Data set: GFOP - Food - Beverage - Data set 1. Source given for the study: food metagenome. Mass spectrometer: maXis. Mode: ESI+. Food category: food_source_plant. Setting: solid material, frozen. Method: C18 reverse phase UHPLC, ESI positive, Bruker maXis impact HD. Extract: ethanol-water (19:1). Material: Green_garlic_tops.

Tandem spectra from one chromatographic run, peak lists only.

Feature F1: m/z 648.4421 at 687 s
m/e,Intensity
648.442,100
438.794,4
447.291,3
337.104,3
117.090,3
438.287,3
313.198,2
563.386,2
506.339,2

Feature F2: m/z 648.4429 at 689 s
m/e,Intensity
648.441,100
505.336,4
438.291,3
447.293,3
409.268,3
621.420,3
563.380,2
380.247,2
525.345,2
389.247,2
467.315,2
117.092,2
351.231,2
337.107,2
87.044,2
174.077,2
438.792,2

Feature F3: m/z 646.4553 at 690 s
m/e,Intensity
505.341,100
313.198,68
621.428,64
389.246,63
632.411,61
632.096,54
563.377,53
621.397,52
438.795,51
371.247,50
438.287,50

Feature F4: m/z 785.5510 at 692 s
m/e,Intensity
785.550,100
184.071,15
783.528,7
185.075,5
337.165,4
783.866,3
173.155,3
187.036,3
603.531,3
656.541,2
277.182,2

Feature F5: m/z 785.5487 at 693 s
m/e,Intensity
785.549,100
184.073,18
783.527,8
185.077,5
783.867,5
187.035,5
115.112,4
186.078,3
337.166,3
173.154,3
429.284,2
600.502,2
339.158,2
783.418,2
782.582,2

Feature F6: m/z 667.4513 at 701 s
m/e,Intensity
667.452,100
467.305,5
525.356,4

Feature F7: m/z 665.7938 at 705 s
m/e,Intensity
563.380,100
389.251,92
409.271,89
663.455,88
467.305,78
175.136,74
621.419,74
651.445,71
662.763,63
394.744,53
380.246,53
447.294,48
525.348,48

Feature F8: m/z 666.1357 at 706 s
m/e,Intensity
409.262,100
380.243,89
496.332,78
651.424,72
663.450,71
651.767,68
662.778,68
525.352,67
495.271,61
621.428,61
447.303,58
467.309,55
389.245,52
99.080,51
475.289,51
467.808,49

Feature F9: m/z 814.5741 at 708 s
m/e,Intensity
814.572,100
150.109,5
575.501,4
745.477,4
369.122,3

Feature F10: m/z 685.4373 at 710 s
m/e,Intensity
685.438,100

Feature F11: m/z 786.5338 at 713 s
m/e,Intensity
124.087,100
657.470,90
783.479,76
658.474,42
784.484,41
125.084,37
607.393,18
187.038,17
551.330,10
663.456,9
659.474,8
123.095,7
675.481,7
495.267,6
664.453,6
184.078,5
337.165,5
575.502,5
608.396,5
602.524,4
527.239,3
277.174,3
496.268,3
611.416,3

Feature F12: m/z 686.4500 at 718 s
m/e,Intensity
686.448,100
683.385,6
533.325,6
